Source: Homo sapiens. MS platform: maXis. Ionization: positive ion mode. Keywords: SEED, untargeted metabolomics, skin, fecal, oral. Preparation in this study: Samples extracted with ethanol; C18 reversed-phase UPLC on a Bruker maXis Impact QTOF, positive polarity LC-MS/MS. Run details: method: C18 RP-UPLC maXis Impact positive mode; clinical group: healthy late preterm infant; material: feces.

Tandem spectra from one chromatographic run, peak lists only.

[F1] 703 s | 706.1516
{"mz": [706.152, 365.137, 409.268, 438.288, 366.142, 496.338, 380.247, 621.416, 117.092, 505.332, 389.255, 686.801, 525.357, 467.311, 437.286, 687.132, 679.454, 409.775, 447.300, 563.382, 175.131, 561.355],
 "intensity": [100, 28, 7, 7, 6, 6, 6, 5, 5, 5, 5, 5, 4, 4, 4, 4, 4, 3, 3, 3, 3, 3]}

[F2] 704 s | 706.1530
{"mz": [706.154, 365.138, 467.312, 409.266, 438.291, 496.333, 505.335, 447.293, 686.800, 687.135, 438.790, 563.373, 366.144, 621.416, 679.459, 115.076, 525.349, 496.833, 445.280, 380.246, 503.327, 157.120],
 "intensity": [100, 23, 7, 6, 6, 5, 5, 4, 4, 4, 4, 4, 4, 4, 4, 3, 3, 3, 3, 3, 3, 3]}

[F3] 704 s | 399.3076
{"mz": [399.309, 147.118, 115.964, 133.101, 397.296, 116.973, 123.115, 135.118, 175.144, 121.103],
 "intensity": [100, 15, 9, 7, 7, 6, 5, 5, 5, 4]}

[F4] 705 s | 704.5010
{"mz": [365.140, 467.312, 409.269, 389.252, 496.332, 679.460, 438.291, 447.295, 563.377, 467.813, 157.122, 380.246, 621.422, 505.338, 313.202, 117.091, 380.751, 186.128, 438.793, 233.176, 371.243, 495.327],
 "intensity": [100, 49, 49, 48, 47, 36, 35, 35, 34, 32, 31, 30, 29, 29, 28, 28, 23, 21, 20, 20, 20, 20]}

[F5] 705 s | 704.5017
{"mz": [365.136, 438.289, 117.092, 389.250, 679.464, 447.290, 467.308, 496.331, 505.330, 621.424, 563.380, 409.268, 525.349, 438.792, 612.414, 186.125, 366.136, 175.134, 445.281, 371.240, 99.082, 351.229],
 "intensity": [100, 52, 51, 50, 42, 40, 39, 39, 37, 37, 36, 32, 32, 30, 26, 23, 22, 21, 21, 20, 20, 20]}

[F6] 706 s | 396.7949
{"mz": [147.118, 133.102, 161.131, 105.070, 121.101, 95.087, 175.151, 119.089, 135.119, 149.134, 201.165, 379.312, 116.972],
 "intensity": [100, 59, 58, 53, 53, 50, 49, 49, 45, 42, 40, 40, 38]}

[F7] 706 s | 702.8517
{"mz": [438.292, 447.295, 409.268, 389.253, 467.312, 525.354, 563.380, 496.336, 380.248, 365.138, 496.833, 621.415, 505.337, 117.093, 438.789, 175.134, 467.811, 679.462, 186.125, 115.075, 554.377, 351.229],
 "intensity": [100, 87, 76, 74, 73, 72, 70, 70, 67, 66, 56, 56, 55, 53, 49, 49, 48, 48, 43, 37, 35, 33]}

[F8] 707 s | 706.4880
{"mz": [706.488, 365.138, 409.268, 438.287, 447.294, 389.252, 496.333, 621.419, 505.337, 679.460, 467.311, 467.810, 563.379, 380.250, 525.354, 117.092, 438.791, 583.401, 409.772, 331.211, 525.861, 186.126],
 "intensity": [100, 8, 5, 5, 5, 4, 4, 4, 4, 4, 4, 4, 4, 3, 3, 3, 3, 3, 2, 2, 2, 2]}

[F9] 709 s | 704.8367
{"mz": [365.136, 467.314, 438.289, 409.269, 496.332, 447.295, 505.335, 679.463, 621.419, 563.377, 389.252, 380.249, 467.815, 117.092, 438.791, 525.350, 496.837, 525.851, 313.199, 175.132, 233.176, 554.373],
 "intensity": [100, 97, 94, 88, 83, 82, 82, 77, 70, 69, 64, 62, 57, 56, 52, 52, 45, 41, 41, 41, 41, 40]}

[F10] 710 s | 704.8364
{"mz": [447.293, 467.310, 438.290, 679.462, 389.250, 380.249, 563.379, 409.269, 365.138, 505.338, 525.354, 496.331, 621.419, 117.093, 467.815, 496.836, 409.772, 554.375, 186.124, 371.246, 175.134, 233.176],
 "intensity": [100, 90, 81, 76, 74, 71, 69, 68, 67, 64, 62, 59, 50, 49, 49, 48, 46, 42, 38, 38, 38, 37]}

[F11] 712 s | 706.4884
{"mz": [706.489, 438.290, 679.464, 409.269, 467.310, 447.292, 496.333, 505.336, 365.136, 380.249, 389.251, 525.353, 621.420, 563.378, 117.092, 467.814, 409.770, 554.375, 438.791, 496.837, 186.126, 175.133],
 "intensity": [100, 4, 4, 4, 4, 4, 3, 3, 3, 3, 3, 3, 3, 2, 2, 2, 2, 2, 2, 2, 2, 2]}

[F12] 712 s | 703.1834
{"mz": [438.290, 467.309, 447.293, 409.269, 505.335, 679.463, 496.332, 563.378, 389.254, 380.249, 621.421, 117.092, 525.355, 438.790, 175.134, 351.230, 365.137, 554.375, 496.834, 680.466, 467.811, 313.202],
 "intensity": [100, 88, 77, 77, 68, 66, 64, 63, 61, 59, 54, 48, 47, 44, 43, 38, 33, 32, 32, 31, 30, 30]}

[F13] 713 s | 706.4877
{"mz": [706.488, 438.291, 467.310, 679.461, 409.268, 447.294, 505.337, 496.334, 389.251, 563.377, 365.138, 380.248, 621.418, 525.353, 438.792, 117.092, 467.813, 409.770, 351.225, 554.373, 313.200, 525.854],
 "intensity": [100, 4, 4, 3, 3, 3, 3, 3, 3, 3, 3, 2, 2, 2, 2, 2, 2, 2, 2, 2, 2, 2]}

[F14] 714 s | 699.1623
{"mz": [467.310, 409.270, 447.295, 438.289, 505.335, 496.333, 389.250, 563.378, 380.249, 525.357, 554.374, 117.092, 409.771, 679.467, 583.398, 496.836, 438.795, 175.134, 621.423, 186.124, 331.211, 313.202],
 "intensity": [100, 96, 82, 79, 79, 77, 68, 68, 65, 59, 59, 58, 57, 54, 50, 46, 46, 44, 40, 37, 36, 35]}

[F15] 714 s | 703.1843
{"mz": [467.311, 438.289, 409.268, 679.462, 496.332, 447.293, 505.336, 621.420, 563.378, 389.253, 438.793, 117.092, 525.353, 380.248, 554.373, 467.813, 409.772, 525.856, 496.836, 175.132, 313.200, 680.466],
 "intensity": [100, 98, 93, 82, 81, 78, 75, 70, 66, 57, 57, 55, 49, 48, 48, 46, 41, 38, 37, 34, 33, 30]}

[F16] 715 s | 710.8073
{"mz": [707.156, 707.491, 707.824, 706.822, 365.137, 708.157, 706.489, 366.142, 710.812, 679.462, 563.380, 447.293, 307.099, 621.417, 232.113, 209.031, 505.337, 708.487, 597.315, 707.612, 423.186, 157.123],
 "intensity": [100, 56, 29, 19, 11, 6, 4, 4, 3, 2, 2, 2, 2, 2, 2, 1, 1, 1, 1, 1, 1, 1]}

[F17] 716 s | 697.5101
{"mz": [438.290, 467.310, 409.269, 496.332, 380.247, 447.294, 389.251, 525.353, 351.230, 438.791, 117.092, 467.812, 409.767, 563.376, 554.374, 505.335, 175.134, 621.419, 186.124, 380.749, 525.856, 313.200],
 "intensity": [100, 91, 80, 79, 76, 63, 61, 59, 55, 50, 50, 44, 43, 39, 38, 37, 36, 34, 32, 29, 28, 27]}

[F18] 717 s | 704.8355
{"mz": [438.289, 409.269, 447.295, 467.311, 679.461, 496.332, 505.336, 621.423, 563.378, 525.352, 467.813, 389.251, 380.247, 438.790, 117.091, 351.226, 496.836, 554.375, 175.135, 525.855, 313.201, 583.397],
 "intensity": [100, 80, 77, 70, 70, 70, 66, 63, 59, 53, 51, 49, 44, 42, 41, 37, 34, 33, 33, 31, 30, 30]}

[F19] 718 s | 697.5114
{"mz": [409.269, 467.313, 438.290, 447.292, 496.331, 525.354, 389.254, 380.248, 117.091, 554.372, 505.336, 467.814, 175.133, 186.124, 438.789, 496.831, 157.103, 409.767, 233.176, 621.423, 563.377, 679.465],
 "intensity": [100, 95, 88, 84, 63, 62, 58, 56, 52, 48, 46, 42, 40, 39, 36, 35, 34, 34, 31, 30, 30, 29]}

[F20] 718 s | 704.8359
{"mz": [467.311, 447.293, 438.290, 679.462, 496.331, 409.269, 621.420, 389.252, 563.378, 380.248, 505.336, 117.092, 525.354, 554.372, 467.811, 438.791, 496.832, 175.133, 186.124, 409.770, 365.137, 313.200],
 "intensity": [100, 91, 86, 84, 79, 78, 68, 66, 63, 63, 60, 57, 55, 51, 50, 43, 41, 40, 40, 36, 36, 33]}

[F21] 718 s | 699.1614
{"mz": [438.291, 467.312, 447.292, 409.270, 496.330, 380.248, 389.251, 117.092, 505.337, 525.351, 621.421, 679.464, 563.377, 438.792, 496.833, 175.133, 467.812, 186.126, 233.175, 554.373, 351.226, 409.768],
 "intensity": [100, 94, 87, 82, 72, 71, 70, 67, 61, 61, 59, 57, 54, 53, 45, 43, 43, 42, 37, 37, 35, 34]}

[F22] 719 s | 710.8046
{"mz": [707.156, 707.490, 707.825, 706.822, 365.137, 708.162, 706.487, 366.139, 710.811, 679.466, 621.423, 232.115, 706.153, 505.327, 706.734, 706.435, 247.049, 367.142, 249.061, 447.291, 305.089, 707.031],
 "intensity": [100, 62, 29, 21, 9, 8, 5, 4, 3, 3, 2, 1, 1, 1, 1, 1, 1, 1, 1, 1, 1, 1]}

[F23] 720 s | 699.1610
{"mz": [438.290, 467.311, 409.269, 380.247, 389.252, 117.091, 505.337, 496.332, 447.294, 525.351, 679.461, 563.378, 467.813, 438.791, 186.125, 409.770, 175.133, 621.419, 554.374, 233.175, 351.227, 496.836],
 "intensity": [100, 99, 81, 77, 73, 72, 71, 70, 68, 52, 51, 46, 42, 41, 41, 40, 40, 40, 38, 38, 38, 35]}

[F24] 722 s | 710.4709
{"mz": [706.821, 707.156, 707.491, 706.489, 707.822, 365.137, 708.161, 706.153, 366.142, 708.493, 707.031],
 "intensity": [100, 64, 31, 14, 10, 6, 3, 2, 1, 1, 1]}
